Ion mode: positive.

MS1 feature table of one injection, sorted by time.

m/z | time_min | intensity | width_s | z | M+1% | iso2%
663.665 | 17.60 | 2.3e1 | 5 | - | - | -
107.968 | 17.60 | 1.0e1 | 8 | - | - | -
554.551 | 17.61 | 5.0e1 | 5 | - | - | -
129.988 | 17.61 | 3.8e1 | 11 | - | - | -
653.633 | 17.61 | 2.8e1 | 6 | - | - | -
380.328 | 17.61 | 1.5e1 | 4 | - | - | -
708.502 | 17.61 | 4.4e1 | 7 | - | - | -
649.637 | 17.61 | 4.0e1 | 7 | - | - | -
541.540 | 17.61 | 2.2e1 | 4 | - | - | -
676.667 | 17.62 | 4.9e1 | 3 | - | - | -
158.966 | 17.62 | 4.6e1 | 7 | - | - | -
534.490 | 17.62 | 4.2e1 | 5 | - | - | -
628.556 | 17.62 | 3.5e1 | 4 | - | - | -
666.654 | 17.63 | 5.1e1 | 7 | - | - | -
685.433 | 17.63 | 4.0e1 | 2 | - | - | -
539.531 | 17.63 | 3.0e1 | 8 | - | - | -
445.309 | 17.63 | 2.9e1 | 5 | - | - | -
696.660 | 17.63 | 2.7e1 | 4 | - | - | -
551.511 | 17.64 | 4.8e1 | 4 | - | - | -
642.567 | 17.64 | 4.0e1 | 4 | - | - | -
581.566 | 17.64 | 3.9e1 | 5 | - | - | -
430.913 | 17.64 | 3.4e1 | 4 | - | - | -
586.515 | 17.64 | 3.0e1 | 3 | - | - | -
674.651 | 17.65 | 4.9e1 | 13 | - | - | -
633.599 | 17.65 | 4.7e1 | 4 | - | - | -
658.610 | 17.65 | 4.7e1 | 11 | - | - | -
574.516 | 17.65 | 4.4e1 | 17 | - | - | -
716.662 | 17.65 | 3.4e1 | 5 | - | - | -
797.151 | 17.65 | 3.3e1 | 5 | - | - | -
763.528 | 17.65 | 2.7e1 | 5 | - | - | -
641.558 | 17.65 | 2.5e1 | 5 | - | - | -
406.328 | 17.65 | 2.2e1 | 4 | - | - | -
605.564 | 17.66 | 4.9e1 | 10 | - | - | -
782.188 | 17.66 | 2.4e1 | 3 | - | - | -
691.674 | 17.66 | 2.3e1 | 10 | - | - | -
473.353 | 17.66 | 2.2e1 | 8 | - | - | -
563.517 | 17.66 | 4.3e1 | 6 | - | - | -
689.663 | 17.66 | 3.3e1 | 2 | - | - | -
217.108 | 17.66 | 3.1e1 | 11 | - | - | -
544.473 | 17.66 | 2.4e1 | 7 | - | - | -
415.284 | 17.66 | 2.0e1 | 5 | - | - | -
663.469 | 17.67 | 4.2e1 | 3 | - | - | -
614.557 | 17.67 | 4.1e1 | 2 | - | - | -
523.489 | 17.67 | 3.1e1 | 9 | - | - | -
500.516 | 17.67 | 8.9e0 | 4 | - | - | -
573.494 | 17.68 | 3.5e1 | 8 | - | - | -
535.480 | 17.68 | 3.0e1 | 4 | - | - | -
493.426 | 17.68 | 1.9e1 | 6 | - | - | -
445.321 | 17.69 | 3.5e1 | 4 | - | - | -
656.593 | 17.69 | 3.4e1 | 5 | - | - | -
721.499 | 17.69 | 1.8e1 | 3 | - | - | -
534.493 | 17.70 | 3.9e1 | 8 | - | - | -
399.311 | 17.70 | 2.8e1 | 8 | - | - | -
584.494 | 17.70 | 2.4e1 | 4 | - | - | -
714.694 | 17.70 | 2.2e1 | 4 | - | - | -
745.601 | 17.70 | 2.2e1 | 8 | - | - | -
707.483 | 17.70 | 1.9e1 | 6 | - | - | -
676.657 | 17.71 | 5.1e1 | 4 | - | - | -
601.530 | 17.71 | 5.0e1 | 15 | - | - | -
690.683 | 17.71 | 4.1e1 | 3 | - | - | -
401.292 | 17.71 | 3.9e1 | 3 | - | - | -
667.671 | 17.71 | 3.3e1 | 3 | - | - | -
519.448 | 17.71 | 2.4e1 | 4 | - | - | -
339.344 | 17.71 | 2.0e1 | 5 | - | - | -
147.985 | 17.71 | 1.2e1 | 4 | - | - | -
577.541 | 17.72 | 4.6e1 | 8 | - | - | -
575.509 | 17.72 | 3.9e1 | 6 | - | - | -
685.434 | 17.72 | 3.6e1 | 6 | - | - | -
750.519 | 17.72 | 3.0e1 | 5 | - | - | -
135.007 | 17.72 | 1.2e1 | 3 | - | - | -
686.648 | 17.72 | 4.0e1 | 5 | - | - | -
763.524 | 17.72 | 3.8e1 | 4 | - | - | -
522.485 | 17.72 | 3.7e1 | 10 | - | - | -
611.622 | 17.72 | 3.5e1 | 6 | - | - | -
547.491 | 17.72 | 3.2e1 | 10 | - | - | -
505.444 | 17.72 | 2.2e1 | 4 | - | - | -
565.538 | 17.73 | 5.2e1 | 13 | - | - | -
551.516 | 17.73 | 4.0e1 | 6 | - | - | -
702.679 | 17.73 | 3.4e1 | 7 | - | - | -
561.502 | 17.73 | 3.3e1 | 6 | - | - | -
571.476 | 17.73 | 2.5e1 | 5 | - | - | -
686.453 | 17.73 | 2.5e1 | 5 | - | - | -
708.742 | 17.73 | 1.7e1 | 7 | - | - | -
513.521 | 17.73 | 1.1e1 | 4 | - | - | -
589.542 | 17.74 | 4.7e1 | 4 | - | - | -
690.668 | 17.74 | 4.5e1 | 4 | 1 | 68 | -
581.577 | 17.74 | 4.3e1 | 4 | - | - | -
631.580 | 17.74 | 4.1e1 | 4 | - | - | -
670.626 | 17.74 | 3.5e1 | 4 | - | - | -
701.641 | 17.74 | 3.0e1 | 4 | - | - | -
385.288 | 17.74 | 2.4e1 | 4 | - | - | -
528.419 | 17.74 | 2.1e1 | 4 | - | - | -
700.651 | 17.75 | 4.2e1 | 8 | - | - | -
694.500 | 17.75 | 3.8e1 | 4 | - | - | -
549.507 | 17.75 | 3.4e1 | 6 | - | - | -
537.501 | 17.75 | 3.4e1 | 6 | - | - | -
226.956 | 17.75 | 3.3e1 | 5 | - | - | -
498.502 | 17.75 | 2.4e1 | 5 | - | - | -
617.561 | 17.76 | 4.6e1 | 9 | - | - | -
583.576 | 17.76 | 2.8e1 | 4 | - | - | -
443.325 | 17.76 | 2.4e1 | 5 | - | - | -
612.524 | 17.76 | 2.4e1 | 6 | - | - | -
505.432 | 17.76 | 2.2e1 | 4 | - | - | -
529.439 | 17.76 | 1.7e1 | 4 | - | - | -
215.128 | 17.76 | 1.3e1 | 5 | - | - | -
135.003 | 17.76 | 1.3e1 | 4 | - | - | -
661.630 | 17.77 | 3.7e1 | 2 | - | - | -
401.284 | 17.77 | 3.6e1 | 4 | - | - | -
520.485 | 17.77 | 3.0e1 | 5 | - | - | -
512.512 | 17.77 | 2.9e1 | 3 | - | - | -
559.480 | 17.77 | 2.9e1 | 4 | - | - | -
545.473 | 17.77 | 2.6e1 | 8 | - | - | -
440.342 | 17.77 | 1.4e1 | 4 | - | - | -
621.608 | 17.77 | 4.9e1 | 17 | - | - | -
623.612 | 17.77 | 4.7e1 | 6 | - | - | -
628.565 | 17.77 | 4.0e1 | 2 | - | - | -
441.321 | 17.77 | 1.6e1 | 4 | - | - | -
663.458 | 17.78 | 4.5e1 | 4 | - | - | -
642.579 | 17.78 | 4.3e1 | 5 | - | - | -
560.505 | 17.78 | 4.0e1 | 7 | - | - | -
694.688 | 17.78 | 3.4e1 | 9 | - | - | -
625.642 | 17.79 | 2.7e1 | 4 | - | - | -
761.574 | 17.81 | 2.4e1 | 5 | - | - | -
420.783 | 17.82 | 4.4e1 | 4 | - | - | -
328.893 | 17.83 | 4.0e1 | 3 | - | - | -
103.959 | 17.83 | 2.5e1 | 3 | - | - | -
325.817 | 17.83 | 2.2e1 | 4 | - | - | -
608.642 | 17.83 | 1.9e1 | 3 | - | - | -
156.967 | 17.84 | 4.7e1 | 17 | - | - | -
159.969 | 17.86 | 5.0e1 | 4 | - | - | -
283.909 | 17.86 | 2.9e1 | 4 | - | - | -
355.837 | 17.87 | 2.1e1 | 4 | - | - | -
596.650 | 17.87 | 1.2e1 | 5 | - | - | -
151.986 | 17.87 | 1.1e1 | 5 | - | - | -
259.888 | 17.88 | 4.6e1 | 5 | - | - | -
342.811 | 17.88 | 3.1e1 | 5 | - | - | -
139.471 | 17.88 | 1.5e1 | 4 | - | - | -
499.671 | 17.88 | 9.1e0 | 3 | - | - | -
465.703 | 17.88 | 1.6e1 | 4 | - | - | -
133.928 | 17.89 | 4.2e1 | 7 | - | - | -
245.862 | 17.89 | 2.7e1 | 4 | - | - | -
148.933 | 17.89 | 1.8e1 | 3 | - | - | -
370.834 | 17.90 | 4.5e1 | 6 | - | - | -
520.706 | 17.90 | 1.9e1 | 3 | - | - | -
320.871 | 17.91 | 3.6e1 | 3 | - | - | -
421.792 | 17.91 | 3.2e1 | 6 | - | - | -
117.934 | 17.91 | 2.7e1 | 4 | - | - | -
160.960 | 17.91 | 1.7e1 | 5 | - | - | -
175.953 | 17.91 | 1.4e1 | 3 | - | - | -
129.953 | 17.92 | 2.2e1 | 4 | - | - | -
279.848 | 17.92 | 6.1e0 | 5 | - | - | -
110.520 | 17.93 | 3.1e1 | 12 | - | - | -
155.979 | 17.93 | 2.6e1 | 4 | - | - | -
130.006 | 17.93 | 2.2e1 | 4 | - | - | -
294.862 | 17.93 | 1.9e1 | 8 | - | - | -
153.953 | 17.93 | 1.7e1 | 5 | - | - | -
145.929 | 17.94 | 4.5e1 | 9 | - | - | -
494.807 | 17.95 | 2.9e1 | 7 | - | - | -
276.896 | 17.95 | 2.3e1 | 6 | - | - | -
103.955 | 17.95 | 1.3e1 | 6 | - | - | -
122.964 | 17.95 | 9.1e0 | 4 | - | - | -
206.427 | 17.95 | 9.1e0 | 3 | - | - | -
145.934 | 17.96 | 5.0e1 | 8 | - | - | -
144.983 | 17.96 | 3.9e1 | 10 | - | - | -
254.911 | 17.96 | 2.2e1 | 3 | - | - | -
262.858 | 17.97 | 3.2e1 | 8 | - | - | -
102.013 | 17.97 | 2.3e1 | 9 | - | - | -
176.974 | 17.97 | 2.2e1 | 6 | - | - | -
127.457 | 17.97 | 1.7e1 | 7 | - | - | -
109.020 | 17.97 | 1.4e1 | 8 | - | - | -
208.942 | 17.97 | 8.1e0 | 4 | - | - | -
136.461 | 17.98 | 1.5e1 | 6 | - | - | -
124.957 | 17.98 | 1.2e1 | 4 | - | - | -
109.023 | 17.99 | 2.1e1 | 11 | - | - | -
125.472 | 17.99 | 1.5e1 | 8 | - | - | -
136.458 | 17.99 | 1.4e1 | 9 | - | - | -
108.957 | 17.99 | 8.6e0 | 3 | - | - | -
513.807 | 17.99 | 7.1e0 | 5 | - | - | -
451.783 | 17.99 | 1.6e1 | 4 | - | - | -
418.792 | 17.99 | 9.1e0 | 5 | - | - | -
595.642 | 18.00 | 7.1e0 | 4 | - | - | -
259.886 | 18.01 | 4.8e1 | 9 | - | - | -
253.917 | 18.01 | 1.0e1 | 2 | - | - | -
100.008 | 18.01 | 8.1e0 | 4 | - | - | -
115.966 | 18.02 | 3.4e1 | 2 | - | - | -
158.005 | 18.02 | 2.9e1 | 12 | - | - | -
126.960 | 18.02 | 2.7e1 | 4 | - | - | -
406.788 | 18.02 | 1.9e1 | 3 | - | - | -
223.985 | 18.02 | 1.1e1 | 4 | - | - | -
208.415 | 18.02 | 5.1e0 | 5 | - | - | -
512.817 | 18.03 | 3.0e1 | 5 | - | - | -
489.696 | 18.03 | 6.1e0 | 5 | - | - | -
238.368 | 18.04 | 2.1e1 | 4 | - | - | -
305.895 | 18.04 | 1.6e1 | 6 | - | - | -
193.921 | 18.04 | 1.1e1 | 4 | - | - | -
507.734 | 18.04 | 1.1e1 | 3 | - | - | -
243.891 | 18.04 | 1.0e1 | 4 | - | - | -
155.983 | 18.05 | 1.8e1 | 13 | - | - | -
180.992 | 18.05 | 1.4e1 | 3 | - | - | -
165.986 | 18.05 | 1.4e1 | 7 | - | - | -
435.722 | 18.05 | 1.1e1 | 4 | - | - | -
105.955 | 18.05 | 1.0e1 | 7 | - | - | -
306.891 | 18.05 | 1.0e1 | 5 | - | - | -
165.453 | 18.05 | 6.1e0 | 4 | - | - | -
184.989 | 18.05 | 2.6e1 | 4 | - | - | -
131.973 | 18.05 | 2.3e1 | 4 | - | - | -
124.961 | 18.05 | 1.2e1 | 3 | - | - | -
239.886 | 18.05 | 9.1e0 | 6 | - | - | -
136.464 | 18.06 | 1.0e1 | 3 | - | - | -
523.690 | 18.06 | 7.1e0 | 4 | - | - | -
173.875 | 18.06 | 5.1e0 | 3 | - | - | -
305.890 | 18.07 | 1.8e1 | 3 | - | - | -
391.276 | 18.07 | 5.4e0 | 4 | - | - | -
125.967 | 18.08 | 9.2e0 | 5 | - | - | -
131.969 | 18.09 | 2.5e1 | 7 | - | - | -
409.784 | 18.09 | 1.9e1 | 5 | - | - | -
263.863 | 18.10 | 4.6e1 | 6 | - | - | -
134.470 | 18.10 | 5.1e0 | 3 | - | - | -
318.793 | 18.11 | 4.1e1 | 4 | - | - | -
238.372 | 18.11 | 1.4e1 | 5 | - | - | -
131.935 | 18.11 | 1.1e1 | 5 | - | - | -
127.455 | 18.11 | 1.0e1 | 8 | - | - | -
247.949 | 18.11 | 1.0e1 | 10 | - | - | -
507.708 | 18.11 | 9.1e0 | 6 | - | - | -
414.739 | 18.11 | 8.3e0 | 3 | - | - | -
112.513 | 18.12 | 7.1e0 | 5 | - | - | -
138.981 | 18.13 | 1.4e1 | 5 | - | - | -
185.915 | 18.14 | 1.1e1 | 3 | - | - | -
115.968 | 18.15 | 4.7e1 | 18 | - | - | -
140.997 | 18.15 | 1.7e1 | 6 | - | - | -
435.725 | 18.15 | 8.1e0 | 5 | - | - | -
117.958 | 18.16 | 1.4e1 | 5 | - | - | -
129.956 | 18.16 | 9.8e0 | 3 | - | - | -
116.977 | 18.16 | 7.1e0 | 4 | - | - | -
148.976 | 18.16 | 5.1e0 | 4 | - | - | -
100.931 | 18.16 | 5.1e0 | 5 | - | - | -
143.960 | 18.17 | 5.0e1 | 12 | - | - | -
275.884 | 18.17 | 3.2e1 | 3 | - | - | -
480.719 | 18.17 | 2.9e1 | 13 | - | - | -
285.892 | 18.17 | 2.0e1 | 7 | - | - | -
145.932 | 18.18 | 4.2e1 | 6 | - | - | -
112.014 | 18.18 | 1.6e1 | 10 | - | - | -
230.894 | 18.18 | 9.1e0 | 4 | - | - | -
136.459 | 18.18 | 7.1e0 | 4 | - | - | -
421.787 | 18.18 | 5.1e0 | 6 | - | - | -
218.867 | 18.19 | 1.9e1 | 7 | - | - | -
158.009 | 18.19 | 1.3e1 | 6 | - | - | -
146.932 | 18.19 | 7.1e0 | 6 | - | - | -
509.720 | 18.20 | 1.9e1 | 3 | - | - | -
241.882 | 18.21 | 2.7e1 | 8 | - | - | -
247.868 | 18.21 | 2.5e1 | 8 | - | - | -
126.971 | 18.21 | 1.7e1 | 2 | - | - | -
303.880 | 18.22 | 2.8e1 | 4 | - | - | -
410.780 | 18.22 | 1.3e1 | 4 | - | - | -
364.786 | 18.22 | 9.1e0 | 6 | - | - | -
289.884 | 18.22 | 8.1e0 | 4 | - | - | -
109.027 | 18.23 | 7.1e0 | 4 | - | - | -
363.794 | 18.24 | 4.5e1 | 3 | - | - | -
138.971 | 18.24 | 1.3e1 | 4 | - | - | -
112.957 | 18.25 | 2.5e1 | 2 | - | - | -
126.966 | 18.26 | 2.0e1 | 6 | - | - | -
130.009 | 18.26 | 7.1e0 | 3 | - | - | -
259.890 | 18.27 | 3.6e1 | 4 | - | - | -
318.789 | 18.27 | 3.2e1 | 7 | - | - | -
117.936 | 18.27 | 2.0e1 | 5 | - | - | -
110.522 | 18.27 | 6.1e0 | 6 | - | - | -
363.786 | 18.27 | 3.9e1 | 4 | - | - | -
145.929 | 18.27 | 3.3e1 | 5 | - | - | -
100.933 | 18.28 | 1.6e1 | 7 | - | - | -
176.971 | 18.28 | 9.1e0 | 6 | - | - | -
598.637 | 18.28 | 6.7e0 | 4 | - | - | -
100.507 | 18.29 | 1.8e1 | 6 | - | - | -
112.961 | 18.30 | 3.0e1 | 8 | - | - | -
242.885 | 18.30 | 9.1e0 | 4 | - | - | -
125.968 | 18.30 | 6.5e0 | 6 | - | - | -
303.883 | 18.31 | 2.5e1 | 3 | - | - | -
137.965 | 18.31 | 1.7e1 | 3 | - | - | -
108.959 | 18.31 | 8.9e0 | 6 | - | - | -
105.957 | 18.31 | 7.1e0 | 4 | - | - | -
296.868 | 18.31 | 5.1e0 | 3 | - | - | -
275.887 | 18.32 | 2.1e1 | 4 | - | - | -
218.871 | 18.32 | 9.1e0 | 4 | - | - | -
363.792 | 18.32 | 3.0e1 | 6 | - | - | -
217.863 | 18.32 | 9.1e0 | 3 | - | - | -
311.853 | 18.32 | 6.1e0 | 5 | - | - | -
149.955 | 18.34 | 1.4e1 | 9 | - | - | -
361.797 | 18.34 | 6.1e0 | 9 | - | - | -
299.881 | 18.35 | 4.1e0 | 4 | - | - | -
318.789 | 18.36 | 1.4e1 | 6 | - | - | -
247.861 | 18.36 | 1.1e1 | 4 | - | - | -
153.946 | 18.36 | 6.1e0 | 6 | - | - | -
481.707 | 18.36 | 6.1e0 | 4 | - | - | -
105.959 | 18.36 | 6.1e0 | 5 | - | - | -
288.896 | 18.36 | 5.1e0 | 6 | - | - | -
107.955 | 18.37 | 8.5e0 | 4 | - | - | -
110.021 | 18.37 | 1.8e1 | 5 | - | - | -
341.821 | 18.37 | 5.1e0 | 4 | - | - | -
117.937 | 18.38 | 3.2e1 | 8 | - | - | -
135.946 | 18.39 | 2.0e1 | 19 | - | - | -
131.928 | 18.40 | 7.1e0 | 3 | - | - | -
145.933 | 18.41 | 4.3e1 | 7 | - | - | -
102.012 | 18.43 | 9.1e0 | 7 | - | - | -
118.945 | 18.44 | 3.7e1 | 6 | - | - | -
112.956 | 18.45 | 1.7e1 | 8 | - | - | -
420.777 | 18.46 | 7.1e0 | 4 | - | - | -
140.960 | 18.47 | 2.2e1 | 5 | - | - | -
102.017 | 18.47 | 8.1e0 | 4 | - | - | -
130.012 | 18.47 | 6.0e0 | 3 | - | - | -
117.933 | 18.49 | 3.4e1 | 5 | - | - | -
111.968 | 18.49 | 1.7e1 | 5 | - | - | -
101.968 | 18.49 | 8.2e0 | 2 | - | - | -
106.990 | 18.50 | 6.1e0 | 5 | - | - | -
171.994 | 18.51 | 6.8e0 | 4 | - | - | -
156.967 | 18.52 | 1.2e1 | 6 | - | - | -
338.838 | 18.52 | 1.0e1 | 3 | - | - | -
140.990 | 18.53 | 1.0e1 | 4 | - | - | -
236.941 | 18.53 | 7.1e0 | 3 | - | - | -
163.940 | 18.54 | 1.1e1 | 5 | - | - | -
142.960 | 18.57 | 3.5e1 | 8 | - | - | -
159.971 | 18.57 | 2.7e1 | 5 | - | - | -
182.978 | 18.58 | 3.2e1 | 4 | - | - | -
310.838 | 18.59 | 5.1e0 | 5 | - | - | -
114.967 | 18.59 | 2.4e1 | 4 | - | - | -
414.752 | 18.59 | 7.5e0 | 2 | - | - | -
410.778 | 18.59 | 5.1e0 | 4 | - | - | -
143.962 | 18.60 | 4.7e1 | 13 | - | - | -
263.866 | 18.61 | 2.9e1 | 7 | - | - | -
139.965 | 18.62 | 4.4e1 | 13 | - | - | -
158.000 | 18.62 | 1.3e1 | 5 | - | - | -
102.013 | 18.62 | 1.0e1 | 7 | - | - | -
512.816 | 18.62 | 8.6e0 | 3 | - | - | -
135.948 | 18.63 | 2.8e1 | 6 | - | - | -
159.967 | 18.64 | 3.1e1 | 8 | - | - | -
126.963 | 18.65 | 1.3e1 | 5 | - | - | -
108.971 | 18.65 | 5.1e0 | 3 | - | - | -
117.937 | 18.65 | 4.4e1 | 14 | - | - | -
163.939 | 18.65 | 1.7e1 | 12 | - | - | -
156.963 | 18.65 | 1.3e1 | 6 | - | - | -
125.964 | 18.65 | 7.1e0 | 6 | - | - | -
145.931 | 18.66 | 4.4e1 | 14 | - | - | -
260.864 | 18.66 | 5.1e0 | 5 | - | - | -
235.864 | 18.67 | 1.6e1 | 4 | - | - | -
100.934 | 18.68 | 2.0e1 | 12 | - | - | -
137.969 | 18.68 | 8.2e0 | 4 | - | - | -
217.859 | 18.68 | 8.1e0 | 4 | - | - | -
287.886 | 18.69 | 9.9e0 | 5 | - | - | -
107.949 | 18.70 | 2.0e1 | 7 | - | - | -
184.979 | 18.72 | 9.1e0 | 5 | - | - | -
453.780 | 18.73 | 1.1e1 | 4 | - | - | -
124.954 | 18.73 | 5.1e0 | 4 | - | - | -
135.945 | 18.74 | 3.3e1 | 10 | - | - | -
142.961 | 18.75 | 3.0e1 | 4 | - | - | -
143.958 | 18.76 | 3.8e1 | 8 | - | - | -
100.932 | 18.76 | 2.1e1 | 7 | - | - | -
111.972 | 18.76 | 1.0e1 | 3 | - | - | -
184.985 | 18.76 | 8.6e0 | 4 | - | - | -
195.907 | 18.76 | 7.1e0 | 3 | - | - | -
105.964 | 18.78 | 5.1e0 | 4 | - | - | -
107.951 | 18.80 | 1.8e1 | 5 | - | - | -
101.971 | 18.80 | 1.0e1 | 4 | - | - | -
128.954 | 18.81 | 4.7e1 | 3 | - | - | -
246.859 | 18.81 | 2.3e1 | 4 | - | - | -
102.095 | 18.81 | 6.1e0 | 5 | - | - | -
114.965 | 18.82 | 1.6e1 | 4 | - | - | -
101.044 | 18.83 | 5.1e0 | 2 | - | - | -
117.937 | 18.84 | 3.8e1 | 4 | - | - | -
263.864 | 18.84 | 2.0e1 | 5 | - | - | -
105.955 | 18.85 | 5.1e0 | 4 | - | - | -
420.787 | 18.86 | 1.0e1 | 3 | - | - | -
145.929 | 18.87 | 3.5e1 | 7 | - | - | -
154.969 | 18.87 | 1.1e1 | 3 | - | - | -
115.937 | 18.87 | 6.1e0 | 3 | - | - | -
143.959 | 18.87 | 4.1e1 | 30 | - | - | -
111.022 | 18.89 | 6.1e0 | 5 | - | - | -
142.958 | 18.90 | 2.5e1 | 8 | - | - | -
246.863 | 18.90 | 2.0e1 | 4 | - | - | -
163.938 | 18.90 | 1.3e1 | 7 | - | - | -
117.934 | 18.91 | 4.0e1 | 4 | - | - | -
241.887 | 18.91 | 1.1e1 | 4 | - | - | -
235.874 | 18.92 | 1.3e1 | 3 | - | - | -
111.970 | 18.92 | 7.5e0 | 3 | - | - | -
117.937 | 18.94 | 4.5e1 | 6 | - | - | -
107.950 | 18.94 | 2.4e1 | 11 | - | - | -
131.932 | 18.96 | 5.1e0 | 4 | - | - | -
139.967 | 18.97 | 3.4e1 | 6 | - | - | -
235.863 | 18.97 | 1.2e1 | 3 | - | - | -
156.966 | 18.99 | 1.1e1 | 4 | - | - | -
408.783 | 19.00 | 1.3e1 | 6 | - | - | -
139.019 | 19.00 | 7.1e0 | 4 | - | - | -
137.967 | 19.00 | 7.1e0 | 8 | - | - | -
142.961 | 19.01 | 2.8e1 | 6 | - | - | -
111.974 | 19.01 | 1.2e1 | 4 | - | - | -
130.009 | 19.01 | 7.1e0 | 4 | - | - | -
128.954 | 19.02 | 3.6e1 | 7 | - | - | -
159.966 | 19.03 | 1.8e1 | 4 | - | - | -
275.889 | 19.05 | 6.1e0 | 4 | - | - | -
106.991 | 19.05 | 6.1e0 | 5 | - | - | -
111.031 | 19.06 | 6.1e0 | 3 | - | - | -
453.785 | 19.08 | 1.2e1 | 3 | - | - | -
414.735 | 19.08 | 6.1e0 | 3 | - | - | -
